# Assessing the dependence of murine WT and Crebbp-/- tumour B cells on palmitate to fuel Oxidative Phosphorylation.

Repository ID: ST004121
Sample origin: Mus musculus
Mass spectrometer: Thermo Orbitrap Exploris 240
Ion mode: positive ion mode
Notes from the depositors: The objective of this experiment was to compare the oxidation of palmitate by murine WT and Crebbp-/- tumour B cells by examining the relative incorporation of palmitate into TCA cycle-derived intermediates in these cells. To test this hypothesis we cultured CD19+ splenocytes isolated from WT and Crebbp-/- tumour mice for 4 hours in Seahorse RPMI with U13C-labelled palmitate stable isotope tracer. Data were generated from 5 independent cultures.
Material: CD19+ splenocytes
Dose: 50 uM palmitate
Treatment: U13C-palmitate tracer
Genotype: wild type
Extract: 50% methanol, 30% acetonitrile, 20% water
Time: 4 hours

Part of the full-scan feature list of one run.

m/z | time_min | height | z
100.076 | 8.30 | 5.2e6 | -
118.061 | 8.30 | 3.4e6 | 1
194.118 | 8.30 | 1.6e6 | -
250.051 | 8.33 | 1.2e6 | -
445.165 | 8.34 | 3.0e6 | 1
112.087 | 8.34 | 2.4e6 | -
206.055 | 8.38 | 1.7e6 | -
184.076 | 8.38 | 1.2e6 | 1
100.076 | 8.39 | 5.4e6 | -
367.140 | 8.39 | 3.2e6 | 1
184.073 | 8.41 | 7.5e7 | 1
395.161 | 8.41 | 7.7e6 | 1
185.077 | 8.41 | 4.1e6 | 1
104.071 | 8.41 | 3.2e6 | -
262.051 | 8.42 | 4.6e6 | 1
171.113 | 8.42 | 3.3e6 | -
112.087 | 8.42 | 2.4e6 | -
136.052 | 8.44 | 2.4e6 | -
134.045 | 8.45 | 6.9e6 | -
100.076 | 8.47 | 5.6e6 | -
136.052 | 8.47 | 3.3e6 | -
135.048 | 8.47 | 2.2e6 | -
137.055 | 8.47 | 2.1e6 | -
194.085 | 8.47 | 1.2e6 | -
95.061 | 8.48 | 1.5e6 | -
104.071 | 8.55 | 3.5e6 | -
95.061 | 8.55 | 1.7e6 | -
100.076 | 8.61 | 5.2e6 | -
112.087 | 8.62 | 2.4e6 | -
104.071 | 8.64 | 3.7e6 | -
104.071 | 8.69 | 3.4e6 | -
212.095 | 8.75 | 5.5e7 | -
104.071 | 8.75 | 4.2e6 | -
171.113 | 8.75 | 3.6e6 | -
112.087 | 8.75 | 3.0e6 | -
95.061 | 8.75 | 2.1e6 | -
194.118 | 8.75 | 1.4e6 | -
100.076 | 8.78 | 5.3e6 | -
234.077 | 8.84 | 6.4e6 | -
95.061 | 8.84 | 1.7e6 | -
95.061 | 8.91 | 1.6e6 | -
100.076 | 8.95 | 5.0e6 | -
104.071 | 8.95 | 3.5e6 | -
171.113 | 9.02 | 3.7e6 | -
194.118 | 9.02 | 1.6e6 | -
184.073 | 9.08 | 1.2e6 | -
142.026 | 9.09 | 4.3e6 | -
283.046 | 9.09 | 2.7e6 | 1
353.114 | 9.09 | 2.4e6 | 1
424.065 | 9.09 | 1.2e6 | 1
171.113 | 9.14 | 3.0e6 | -
95.061 | 9.14 | 1.7e6 | -
194.085 | 9.14 | 9.7e5 | -
212.095 | 9.15 | 6.5e7 | -
100.076 | 9.20 | 5.3e6 | -
428.037 | 9.20 | 1.3e6 | 1
171.113 | 9.26 | 2.3e6 | -
416.861 | 9.26 | 1.9e6 | 1
95.061 | 9.26 | 1.1e6 | -
171.113 | 9.32 | 2.4e6 | -
100.076 | 9.51 | 5.4e6 | -
100.076 | 9.62 | 5.4e6 | -
95.061 | 9.73 | 1.4e6 | -
104.107 | 9.77 | 3.3e6 | -
112.087 | 9.77 | 2.1e6 | -
95.061 | 9.79 | 1.5e6 | -
171.113 | 9.81 | 2.7e6 | -
100.076 | 9.87 | 5.0e6 | -
104.107 | 9.87 | 4.9e6 | 1
112.087 | 9.88 | 2.1e6 | -
95.061 | 9.88 | 1.5e6 | -
100.076 | 9.91 | 5.3e6 | -
104.071 | 9.93 | 2.2e6 | -
100.076 | 10.05 | 5.1e6 | -
171.113 | 10.13 | 2.6e6 | -
104.071 | 10.15 | 2.3e6 | -
112.087 | 10.15 | 2.2e6 | -
95.061 | 10.15 | 1.6e6 | -
171.113 | 10.22 | 2.6e6 | -
194.118 | 10.22 | 1.3e6 | -
212.095 | 10.24 | 4.8e7 | -
104.071 | 10.26 | 2.3e6 | -
95.061 | 10.38 | 1.6e6 | -
100.076 | 10.41 | 5.4e6 | -
212.095 | 10.44 | 5.0e7 | -
95.061 | 10.44 | 1.5e6 | -
100.076 | 10.55 | 5.3e6 | -
171.113 | 10.57 | 2.5e6 | -
95.061 | 10.58 | 1.6e6 | -
104.071 | 10.67 | 2.6e6 | -
100.076 | 10.70 | 5.6e6 | -
95.061 | 10.70 | 1.6e6 | -
171.113 | 10.71 | 2.6e6 | -
112.087 | 10.76 | 2.2e6 | -
95.061 | 10.76 | 1.6e6 | -
171.113 | 10.86 | 2.6e6 | -
104.071 | 10.87 | 2.7e6 | -
95.061 | 10.87 | 1.5e6 | -
194.118 | 10.94 | 1.2e6 | -
112.087 | 11.08 | 2.2e6 | -
212.095 | 11.16 | 4.7e7 | -
171.113 | 11.17 | 2.6e6 | -
95.061 | 11.17 | 1.6e6 | -
100.076 | 11.27 | 5.3e6 | -
104.071 | 11.32 | 2.4e6 | -
100.076 | 11.51 | 5.3e6 | -
95.061 | 11.53 | 1.6e6 | -
194.118 | 11.53 | 1.2e6 | -
212.095 | 11.56 | 4.7e7 | -
100.076 | 11.62 | 5.3e6 | -
171.113 | 11.67 | 2.6e6 | -
112.087 | 11.69 | 2.3e6 | -
95.061 | 11.69 | 1.6e6 | -
212.095 | 11.71 | 4.5e7 | -
100.076 | 11.72 | 5.1e6 | -
104.071 | 11.79 | 2.3e6 | -
95.061 | 11.79 | 1.6e6 | -
100.076 | 11.80 | 5.5e6 | -
100.076 | 11.95 | 5.4e6 | -
171.113 | 11.95 | 2.4e6 | -
100.076 | 12.03 | 5.4e6 | -
100.076 | 12.06 | 5.6e6 | -
95.061 | 12.06 | 1.5e6 | -
95.061 | 12.17 | 1.6e6 | -
171.113 | 12.27 | 2.5e6 | -
100.076 | 12.29 | 5.2e6 | -
95.061 | 12.29 | 1.6e6 | -
100.076 | 12.35 | 5.6e6 | -
100.076 | 12.48 | 5.9e6 | -
112.087 | 12.53 | 2.3e6 | -
95.061 | 12.53 | 1.6e6 | -
175.119 | 12.58 | 2.4e7 | 1
386.207 | 12.60 | 2.5e6 | -
100.076 | 12.64 | 5.7e6 | -
112.087 | 12.64 | 2.3e6 | -
95.061 | 12.66 | 1.5e6 | -
212.095 | 12.74 | 5.3e7 | -
171.113 | 12.74 | 2.6e6 | -
95.061 | 12.74 | 1.7e6 | -
194.118 | 12.74 | 1.4e6 | -
383.218 | 12.74 | 1.2e6 | 1
194.085 | 12.74 | 1.1e6 | -
400.244 | 12.74 | 1.1e6 | -
212.095 | 12.82 | 4.5e7 | -
171.113 | 12.82 | 2.3e6 | -
100.076 | 12.84 | 5.7e6 | -
95.061 | 12.84 | 1.5e6 | -
100.076 | 12.97 | 5.6e6 | -
112.087 | 12.98 | 2.2e6 | -
171.113 | 13.00 | 2.3e6 | -
95.061 | 13.01 | 1.5e6 | -
100.076 | 13.03 | 5.6e6 | -
100.076 | 13.11 | 5.8e6 | -
171.113 | 13.11 | 2.2e6 | -
95.061 | 13.14 | 1.6e6 | -
212.095 | 13.17 | 4.7e7 | -
171.113 | 13.27 | 2.4e6 | -
100.076 | 13.35 | 5.8e6 | -
95.061 | 13.37 | 1.5e6 | -
112.087 | 13.47 | 2.3e6 | -
95.061 | 13.47 | 1.6e6 | -
214.091 | 13.58 | 2.4e6 | -
95.061 | 13.64 | 1.6e6 | -
100.076 | 13.69 | 5.8e6 | -
100.076 | 13.76 | 5.9e6 | -
112.087 | 13.76 | 2.3e6 | -
194.085 | 13.92 | 9.9e5 | -
95.061 | 13.98 | 1.5e6 | -
100.076 | 14.00 | 6.0e6 | -
171.113 | 14.00 | 2.3e6 | -
194.118 | 14.00 | 1.2e6 | -
194.085 | 14.03 | 9.9e5 | -
171.113 | 14.12 | 2.1e6 | -
95.061 | 14.26 | 1.5e6 | -
445.165 | 14.26 | 1.1e6 | -
100.076 | 14.33 | 6.2e6 | 1
95.061 | 14.41 | 1.5e6 | -
171.113 | 14.43 | 2.3e6 | -
100.076 | 14.52 | 6.3e6 | -
212.095 | 14.54 | 5.0e7 | -
194.085 | 14.54 | 9.9e5 | -
100.076 | 14.57 | 6.0e6 | -
171.113 | 14.61 | 2.1e6 | -
100.076 | 14.62 | 6.1e6 | -
95.061 | 14.67 | 1.6e6 | -
406.189 | 14.67 | 1.6e6 | 2
234.077 | 14.69 | 5.0e6 | -
171.113 | 14.73 | 2.2e6 | -
95.061 | 14.73 | 1.6e6 | -
100.076 | 14.85 | 6.2e6 | -
100.076 | 14.88 | 6.2e6 | -
128.954 | 14.93 | 1.8e6 | -
171.113 | 14.94 | 1.9e6 | -
128.954 | 15.02 | 4.8e6 | -
112.087 | 15.04 | 2.2e6 | -
95.061 | 15.04 | 1.7e6 | -
194.118 | 15.04 | 1.1e6 | -
128.954 | 15.10 | 4.8e7 | -
128.954 | 15.16 | 7.1e7 | 1
168.946 | 15.16 | 2.7e7 | -
